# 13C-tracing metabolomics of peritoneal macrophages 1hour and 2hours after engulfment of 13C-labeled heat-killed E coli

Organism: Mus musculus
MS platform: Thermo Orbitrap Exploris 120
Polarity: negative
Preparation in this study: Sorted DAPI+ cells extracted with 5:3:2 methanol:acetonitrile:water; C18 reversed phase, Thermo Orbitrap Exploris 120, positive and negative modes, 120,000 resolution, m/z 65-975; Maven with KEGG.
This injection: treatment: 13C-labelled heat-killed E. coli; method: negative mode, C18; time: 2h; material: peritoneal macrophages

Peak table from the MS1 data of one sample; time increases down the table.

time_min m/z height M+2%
3.75 228.125 1.4e5 -
3.75 520.950 1.3e5 -
3.75 326.760 1.1e5 -
3.75 237.916 1.1e5 -
3.75 328.757 9.0e4 -
3.75 384.718 8.2e4 -
3.75 164.840 8.1e4 -
3.75 208.845 8.0e4 -
3.75 199.805 7.3e4 -
3.75 196.901 5.6e5 -
3.75 236.916 3.9e5 -
3.75 132.953 1.9e5 -
3.75 223.020 1.5e5 -
3.75 354.861 1.4e5 -
3.75 197.902 9.4e4 -
3.75 239.912 7.8e4 -
3.76 201.893 6.4e5 -
3.76 214.922 2.3e5 -
3.76 202.890 1.3e5 -
3.76 216.919 9.2e4 -
3.76 243.160 8.0e4 -
3.76 119.924 4.3e5 -
3.76 240.081 1.8e5 -
3.76 404.208 1.5e5 -
3.76 171.103 1.5e5 -
3.76 120.923 1.4e5 -
3.76 260.874 1.3e5 -
3.76 243.069 1.3e5 -
3.76 242.176 1.2e5 -
3.76 292.818 1.1e5 -
3.76 157.087 1.0e5 -
3.76 123.969 9.9e4 -
3.76 470.254 9.9e4 -
3.76 399.948 8.6e4 -
3.77 126.965 5.5e5 -
3.77 238.892 4.7e5 -
3.77 100.968 3.9e5 -
3.77 538.751 3.9e5 63
3.77 558.758 3.4e5 -
3.77 123.902 3.3e5 -
3.77 280.866 3.3e5 14
3.77 382.843 2.5e5 -
3.77 420.972 1.9e5 26
3.77 125.900 1.3e5 -
3.77 154.919 1.1e5 -
3.77 236.856 1.0e5 -
3.77 404.845 9.0e4 -
3.77 202.892 8.3e4 -
3.77 294.815 7.5e4 -
3.77 511.182 7.3e4 -
3.77 299.099 6.7e5 -
3.77 285.083 3.3e5 -
3.77 482.255 3.1e5 -
3.77 454.787 3.0e5 85
3.77 235.820 1.8e5 -
3.77 234.859 1.4e5 -
3.77 522.782 1.2e5 93
3.77 174.954 1.1e5 -
3.77 378.795 1.0e5 -
3.77 458.780 9.2e4 -
3.77 144.977 8.7e4 -
3.77 262.909 8.7e4 -
3.77 213.150 8.5e4 -
3.77 216.909 7.6e4 -
3.77 422.802 7.4e4 -
3.78 418.810 4.2e5 49
3.78 236.817 2.9e5 -
3.78 358.843 2.6e5 -
3.78 240.077 2.6e5 -
3.78 500.779 2.4e5 94
3.78 279.870 2.3e5 -
3.78 256.236 2.2e5 -
3.78 156.997 1.9e5 -
3.78 478.786 1.6e5 -
3.78 440.813 1.3e5 -
3.78 182.937 9.9e4 -
3.78 616.729 9.4e4 -
3.78 540.367 9.3e4 -
3.78 442.810 8.8e4 -
3.78 596.723 8.1e4 -
3.78 614.733 7.9e4 -
3.78 460.820 7.7e4 -
3.78 343.886 7.6e4 -
3.78 143.108 7.5e4 -
3.78 232.825 7.5e4 -
3.78 158.925 7.4e4 -
3.78 580.752 7.3e4 -
3.78 462.816 7.3e4 -
3.78 114.936 4.0e5 -
3.78 96.976 2.9e5 -
3.78 280.785 1.8e5 -
3.78 103.004 1.5e5 -
3.78 277.785 1.4e5 -
3.78 274.786 1.3e5 -
3.78 572.104 1.3e5 -
3.78 569.105 1.2e5 54
3.78 322.877 1.1e5 -
3.78 181.940 1.1e5 -
3.78 164.889 1.0e5 -
3.78 196.885 8.3e4 -
